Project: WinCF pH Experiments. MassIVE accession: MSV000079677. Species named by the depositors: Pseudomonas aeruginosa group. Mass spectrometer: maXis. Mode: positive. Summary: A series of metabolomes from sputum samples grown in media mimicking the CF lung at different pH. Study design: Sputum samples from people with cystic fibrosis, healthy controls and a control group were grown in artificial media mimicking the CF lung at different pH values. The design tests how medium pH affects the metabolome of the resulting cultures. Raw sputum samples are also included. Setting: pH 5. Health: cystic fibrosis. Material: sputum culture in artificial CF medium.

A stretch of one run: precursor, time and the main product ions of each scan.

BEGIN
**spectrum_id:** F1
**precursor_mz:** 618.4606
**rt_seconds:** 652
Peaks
122.0680 [152]
133.0892 [98]
152.0737 [121]
177.1080 [152]
227.2047 [111]
248.2109 [94]
263.1155 [105]
264.2808 [94]
268.8893 [91]
316.1611 [107]
345.1646 [89]
481.2715 [118]
509.1943 [111]
520.5558 [114]
527.4630 [94]
556.3624 [127]
560.5065 [1000]
561.5001 [312]
562.5182 [109]
604.4802 [101]
615.1268 [92]
616.5980 [112]
END

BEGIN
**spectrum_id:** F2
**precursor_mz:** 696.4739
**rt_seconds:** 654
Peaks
132.1097 [89]
133.0881 [77]
162.9979 [88]
163.0746 [127]
181.0470 [124]
209.0794 [180]
210.0767 [91]
235.0536 [170]
252.2075 [91]
253.0702 [899]
254.0758 [148]
271.0813 [120]
309.1350 [207]
327.1465 [165]
328.1667 [88]
384.2233 [77]
510.5697 [124]
560.4986 [1000]
560.5708 [116]
560.9581 [83]
561.5029 [295]
562.5054 [137]
END

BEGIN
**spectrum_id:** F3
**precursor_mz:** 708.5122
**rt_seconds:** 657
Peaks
97.9205 [44]
103.0387 [45]
448.2051 [47]
495.2664 [159]
496.2672 [66]
510.5611 [56]
551.3284 [421]
551.4101 [79]
552.3284 [315]
553.3344 [40]
560.5256 [42]
607.3890 [1000]
607.4876 [63]
608.3953 [535]
609.3106 [51]
609.3961 [47]
610.4033 [49]
663.4538 [994]
663.5690 [45]
664.4590 [480]
665.4653 [148]
706.5819 [42]
END

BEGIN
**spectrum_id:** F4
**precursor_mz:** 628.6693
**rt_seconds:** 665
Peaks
149.1730 [79]
165.0052 [69]
194.1531 [78]
221.2129 [92]
306.3575 [89]
311.3338 [78]
311.3654 [86]
357.2401 [71]
369.2547 [72]
475.3681 [85]
475.5589 [114]
492.6877 [74]
506.6949 [67]
510.7069 [111]
551.5601 [82]
558.7314 [64]
560.6694 [1000]
561.6620 [210]
562.6654 [75]
562.6963 [81]
592.3907 [81]
626.3676 [89]
END

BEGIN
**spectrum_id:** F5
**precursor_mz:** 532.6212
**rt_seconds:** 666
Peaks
109.1196 [191]
121.0842 [117]
138.1062 [134]
139.1126 [99]
147.1431 [120]
151.0192 [124]
155.1349 [111]
220.2386 [103]
252.2977 [101]
259.2857 [126]
269.2971 [151]
280.3162 [101]
284.3333 [107]
303.1873 [128]
309.1176 [101]
322.3809 [126]
345.1781 [103]
351.1797 [120]
369.2734 [115]
529.6224 [218]
530.6229 [174]
532.6256 [1000]
END

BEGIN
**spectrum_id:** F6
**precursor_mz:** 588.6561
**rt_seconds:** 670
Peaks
123.1542 [151]
124.1224 [214]
135.0344 [171]
149.1820 [225]
162.0918 [142]
166.1335 [177]
181.1565 [154]
266.0344 [145]
303.3102 [160]
321.2891 [191]
321.3311 [140]
323.3306 [162]
333.3847 [145]
349.2837 [160]
379.9109 [148]
446.4279 [231]
484.5771 [145]
536.4548 [145]
585.6124 [174]
586.6111 [342]
586.6785 [405]
588.6595 [1000]
END

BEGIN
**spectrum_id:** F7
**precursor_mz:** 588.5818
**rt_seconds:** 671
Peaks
121.1232 [83]
124.0991 [178]
231.1374 [98]
233.1485 [96]
325.0481 [93]
342.3281 [80]
351.2569 [93]
378.3581 [102]
391.3389 [90]
400.3375 [102]
407.4005 [96]
451.2868 [82]
494.5355 [110]
514.6107 [114]
546.6987 [117]
573.6656 [82]
585.5391 [138]
585.6109 [109]
585.6699 [99]
586.4583 [98]
586.7278 [131]
588.5759 [1000]
END

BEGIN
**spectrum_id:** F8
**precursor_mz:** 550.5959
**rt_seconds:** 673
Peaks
136.1237 [157]
226.2523 [167]
254.2791 [378]
255.2799 [152]
266.2831 [159]
268.2983 [407]
270.2749 [568]
278.2794 [211]
282.3136 [918]
283.2532 [213]
288.1960 [1000]
296.3353 [152]
298.3202 [146]
311.2890 [576]
464.5062 [346]
482.5275 [184]
492.5468 [714]
493.5565 [219]
507.5887 [152]
510.5605 [269]
511.5548 [146]
520.5721 [155]
END

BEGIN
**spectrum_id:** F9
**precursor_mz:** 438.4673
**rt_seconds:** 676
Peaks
109.1022 [119]
121.1044 [104]
124.0888 [137]
135.0001 [117]
214.2156 [290]
214.2606 [124]
215.0615 [104]
229.0676 [124]
236.1737 [102]
241.2224 [142]
257.1095 [119]
271.2921 [128]
282.2607 [130]
347.3120 [113]
350.0885 [119]
378.1014 [119]
393.2114 [100]
396.4209 [177]
399.2017 [124]
436.3675 [113]
436.4625 [170]
438.4707 [1000]
END

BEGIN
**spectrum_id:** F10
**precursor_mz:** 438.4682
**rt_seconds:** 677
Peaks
113.0616 [142]
128.1402 [113]
158.9631 [133]
162.0505 [124]
165.1676 [135]
181.1423 [142]
182.2113 [181]
214.2166 [129]
227.2062 [162]
242.2436 [124]
257.2754 [126]
260.1753 [147]
269.2628 [135]
270.2797 [124]
296.1156 [138]
301.1237 [117]
327.2379 [176]
369.0768 [115]
371.1543 [131]
394.2844 [144]
436.3519 [115]
438.4708 [1000]
END

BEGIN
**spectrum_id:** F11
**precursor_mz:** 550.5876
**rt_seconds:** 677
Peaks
124.0888 [156]
165.1752 [174]
226.2556 [154]
240.2688 [187]
254.2864 [423]
260.1785 [161]
264.2736 [269]
265.2735 [152]
268.3026 [330]
270.2766 [993]
271.2871 [152]
282.3170 [1000]
283.3131 [229]
288.2011 [264]
298.3132 [372]
311.2961 [608]
464.5241 [258]
492.5569 [302]
493.5579 [159]
510.5648 [617]
521.5712 [203]
550.5914 [850]
END

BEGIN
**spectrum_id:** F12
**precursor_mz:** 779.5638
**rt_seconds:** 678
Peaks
116.0825 [127]
140.1545 [172]
151.1663 [172]
177.0691 [136]
258.2864 [141]
260.1631 [501]
260.2099 [172]
264.2689 [127]
282.2868 [141]
283.2862 [125]
314.2779 [125]
327.2464 [181]
339.3008 [151]
497.3154 [134]
510.5622 [336]
511.5707 [198]
512.5436 [148]
540.6255 [141]
666.5300 [127]
683.6144 [129]
739.5491 [172]
779.5624 [1000]
END

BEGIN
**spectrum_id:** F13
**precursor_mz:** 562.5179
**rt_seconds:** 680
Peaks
124.0908 [218]
151.0955 [134]
189.0516 [130]
207.1080 [132]
224.1361 [167]
232.1097 [134]
264.2664 [120]
265.2361 [123]
282.3134 [266]
308.3056 [132]
371.2597 [127]
422.4089 [139]
438.4420 [125]
517.3749 [134]
518.2931 [139]
558.7494 [141]
559.5642 [171]
560.3829 [130]
560.4219 [252]
560.4985 [665]
560.5601 [134]
562.5150 [1000]
END

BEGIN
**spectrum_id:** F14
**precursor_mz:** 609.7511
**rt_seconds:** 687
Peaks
108.1087 [108]
121.1116 [121]
199.1967 [117]
203.0987 [121]
207.1986 [127]
221.1138 [117]
225.0687 [112]
233.2415 [104]
244.3051 [102]
260.2159 [108]
280.3308 [138]
282.3523 [1000]
285.3345 [112]
296.3701 [112]
313.3089 [138]
520.6518 [331]
537.6515 [110]
538.6722 [178]
554.6729 [110]
575.5745 [180]
576.5660 [210]
607.6310 [155]
END

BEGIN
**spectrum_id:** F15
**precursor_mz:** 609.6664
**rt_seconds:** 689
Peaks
112.1121 [125]
133.0850 [131]
135.1151 [141]
260.1583 [163]
262.0103 [149]
264.2783 [214]
282.3169 [1000]
283.2575 [127]
283.3146 [255]
313.2711 [194]
324.3303 [143]
338.2703 [227]
520.5607 [153]
520.5965 [169]
521.5877 [169]
538.6016 [173]
539.5804 [169]
575.5032 [224]
606.5772 [151]
606.6166 [145]
607.5677 [149]
609.6663 [139]
END

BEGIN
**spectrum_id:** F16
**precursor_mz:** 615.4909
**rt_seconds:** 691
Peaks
97.0737 [55]
166.1606 [55]
195.1377 [67]
247.2018 [66]
259.2749 [61]
264.2661 [64]
280.2602 [62]
302.1554 [61]
311.2864 [54]
329.2849 [74]
339.0336 [92]
339.2788 [55]
343.1599 [59]
367.3706 [71]
473.3430 [56]
510.5554 [54]
574.5305 [59]
575.5281 [56]
578.5413 [61]
613.5969 [63]
613.7283 [54]
615.4900 [1000]
END

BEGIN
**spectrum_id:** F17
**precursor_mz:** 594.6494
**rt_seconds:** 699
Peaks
111.1247 [185]
121.1080 [177]
130.1701 [174]
135.1240 [164]
166.0925 [190]
184.2036 [187]
254.2844 [185]
264.2678 [222]
268.3042 [285]
282.3145 [256]
310.3457 [169]
313.3152 [185]
328.3138 [229]
354.3613 [201]
492.5477 [280]
493.5557 [193]
538.5787 [240]
539.5849 [274]
575.4970 [219]
576.5435 [198]
591.5663 [208]
592.5590 [1000]
END

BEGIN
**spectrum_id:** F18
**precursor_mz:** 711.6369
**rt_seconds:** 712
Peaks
110.8712 [57]
166.0897 [55]
183.1420 [64]
258.1483 [48]
259.2826 [54]
260.1623 [1000]
261.1038 [63]
261.1654 [183]
263.0603 [62]
263.8250 [53]
282.2819 [49]
308.2513 [55]
339.2842 [73]
452.4777 [104]
510.5412 [68]
511.5847 [61]
577.4738 [48]
607.3906 [49]
642.5124 [58]
672.6264 [58]
704.1296 [53]
708.6201 [53]
END

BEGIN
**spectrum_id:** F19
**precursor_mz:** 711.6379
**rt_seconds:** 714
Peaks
95.9128 [71]
187.0857 [87]
203.2268 [69]
226.9595 [67]
260.1618 [1000]
261.1724 [120]
262.1770 [89]
287.1158 [63]
396.3336 [80]
411.3928 [63]
452.4737 [99]
453.4826 [90]
454.4377 [75]
466.5130 [65]
469.3509 [71]
510.5688 [117]
511.5621 [73]
552.5208 [73]
567.2894 [68]
627.5693 [67]
668.2795 [73]
708.6172 [105]
END

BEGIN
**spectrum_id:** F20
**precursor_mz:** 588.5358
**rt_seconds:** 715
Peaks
121.0916 [93]
124.0913 [77]
136.0835 [107]
175.9607 [99]
176.0662 [108]
195.1185 [83]
221.1177 [123]
260.1630 [92]
261.1129 [90]
303.2252 [80]
325.3246 [151]
326.3172 [84]
362.2281 [84]
460.3146 [93]
490.5076 [92]
492.3540 [83]
541.5388 [115]
568.5817 [81]
585.1814 [115]
585.6025 [105]
586.5370 [92]
588.5401 [1000]
END

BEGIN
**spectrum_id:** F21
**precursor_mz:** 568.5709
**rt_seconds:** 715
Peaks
191.0363 [79]
240.2713 [99]
252.2716 [336]
253.2767 [102]
264.2682 [1000]
265.2704 [282]
279.1541 [81]
282.2778 [314]
282.3171 [453]
283.2621 [84]
283.2921 [127]
284.2978 [165]
292.3022 [79]
298.3105 [94]
300.2915 [135]
301.2934 [100]
310.3134 [86]
311.2975 [190]
510.5593 [152]
511.5715 [140]
549.3235 [87]
566.5727 [229]
END

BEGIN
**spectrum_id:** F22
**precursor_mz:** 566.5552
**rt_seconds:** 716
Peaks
236.2378 [55]
240.2717 [37]
252.2692 [138]
253.2696 [29]
254.2730 [33]
255.2898 [25]
264.2691 [1000]
265.2721 [180]
266.2817 [44]
268.3004 [69]
282.2813 [130]
282.3154 [158]
283.3159 [31]
284.2923 [63]
292.2981 [47]
300.2865 [30]
311.3029 [28]
312.3236 [32]
436.4850 [26]
510.5581 [30]
548.5485 [27]
549.3418 [26]
END

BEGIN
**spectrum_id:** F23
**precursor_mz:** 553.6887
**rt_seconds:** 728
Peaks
99.0078 [411]
128.1583 [411]
195.0374 [465]
223.0913 [512]
226.2841 [1000]
227.2892 [419]
231.2836 [426]
256.3018 [488]
266.3230 [450]
270.3168 [682]
283.3059 [473]
285.7715 [450]
311.3416 [543]
313.3441 [512]
322.6742 [566]
325.3221 [403]
329.2564 [481]
520.6727 [543]
521.6631 [450]
534.6412 [845]
550.6659 [690]
551.6735 [597]
END

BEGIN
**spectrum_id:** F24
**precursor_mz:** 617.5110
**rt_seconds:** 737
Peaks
123.0079 [261]
135.0042 [251]
157.1431 [352]
216.9303 [437]
232.1062 [271]
256.2614 [251]
260.2832 [352]
284.3037 [327]
291.2262 [337]
303.1991 [231]
310.2800 [231]
351.3267 [317]
371.2091 [256]
425.2684 [246]
455.9902 [246]
480.4968 [357]
481.2640 [302]
580.4893 [231]
614.5465 [322]
615.5502 [352]
615.6027 [452]
617.5150 [1000]
END

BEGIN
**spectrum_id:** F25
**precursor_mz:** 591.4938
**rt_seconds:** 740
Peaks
124.0945 [173]
135.1147 [125]
144.1184 [108]
167.1007 [125]
195.1263 [104]
204.0801 [122]
262.2518 [135]
264.2571 [122]
282.2769 [118]
284.2939 [102]
285.2287 [120]
299.0177 [106]
306.3212 [122]
308.2965 [116]
335.7460 [118]
497.4657 [104]
529.4092 [147]
538.6019 [118]
539.6066 [110]
588.5314 [231]
588.5998 [137]
591.4906 [1000]
END

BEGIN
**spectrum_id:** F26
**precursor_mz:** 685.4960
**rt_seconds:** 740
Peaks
133.0799 [111]
150.1336 [109]
171.1071 [84]
190.8725 [89]
221.1925 [104]
231.0861 [83]
247.1752 [112]
260.1670 [84]
265.2833 [84]
280.2542 [111]
509.2479 [91]
615.5406 [101]
617.5084 [1000]
617.6680 [107]
618.5142 [347]
619.5237 [266]
620.5187 [89]
640.5865 [86]
682.5781 [144]
682.6155 [122]
683.5717 [135]
683.6024 [93]
END

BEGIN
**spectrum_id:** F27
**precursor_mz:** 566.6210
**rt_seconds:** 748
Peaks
119.8512 [125]
219.1484 [130]
254.2843 [158]
256.2604 [136]
264.2651 [255]
264.3171 [160]
265.2717 [178]
282.2727 [271]
282.3138 [1000]
283.3154 [233]
284.2625 [161]
300.2839 [215]
312.3249 [154]
403.4355 [123]
464.5051 [189]
506.5699 [259]
510.5592 [138]
511.5552 [171]
520.5688 [147]
521.5806 [156]
564.5943 [250]
564.6465 [125]
END

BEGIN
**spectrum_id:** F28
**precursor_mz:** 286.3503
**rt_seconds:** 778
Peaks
140.1080 [142]
146.0840 [314]
147.0678 [146]
158.9872 [115]
174.0756 [321]
175.0890 [1000]
184.0978 [181]
186.0097 [111]
186.0809 [392]
187.1256 [137]
188.0968 [133]
189.1007 [153]
198.1133 [117]
201.1185 [166]
203.0741 [122]
205.1900 [115]
216.1241 [124]
228.9695 [150]
240.2991 [106]
244.1602 [128]
252.1453 [148]
284.2833 [117]
END

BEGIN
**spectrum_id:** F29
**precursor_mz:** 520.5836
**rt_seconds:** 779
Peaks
124.0597 [264]
124.0874 [302]
130.1638 [260]
153.1646 [277]
178.1339 [289]
252.1576 [255]
252.2686 [281]
254.2843 [494]
264.2649 [311]
268.3001 [302]
270.3216 [285]
272.2961 [255]
282.3192 [583]
338.3860 [260]
352.2257 [272]
387.1794 [247]
434.3143 [260]
492.5464 [392]
506.5587 [455]
518.5275 [392]
518.5959 [370]
520.5814 [1000]
END

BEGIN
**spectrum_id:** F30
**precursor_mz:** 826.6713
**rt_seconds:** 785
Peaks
89.0610 [117]
96.9454 [168]
146.9853 [126]
164.0067 [146]
184.0731 [1000]
206.8961 [124]
227.1005 [106]
264.2699 [306]
281.0455 [137]
282.2873 [168]
288.1173 [107]
401.8378 [109]
514.8362 [128]
628.6042 [122]
629.6112 [188]
643.5696 [149]
646.6188 [188]
647.6122 [107]
762.3657 [111]
808.6903 [124]
809.6370 [122]
822.4386 [128]
END

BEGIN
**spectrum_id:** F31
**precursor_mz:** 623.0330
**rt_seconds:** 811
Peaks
129.0502 [225]
214.9234 [186]
235.2997 [206]
291.9388 [209]
311.0189 [177]
322.9645 [199]
338.9668 [225]
351.9488 [232]
415.9976 [222]
436.8646 [180]
454.9674 [186]
466.3411 [206]
474.3767 [186]
477.9845 [363]
478.8159 [186]
507.3353 [206]
540.0086 [575]
558.0338 [265]
565.1271 [180]
574.8513 [186]
588.7505 [225]
623.0358 [1000]
END
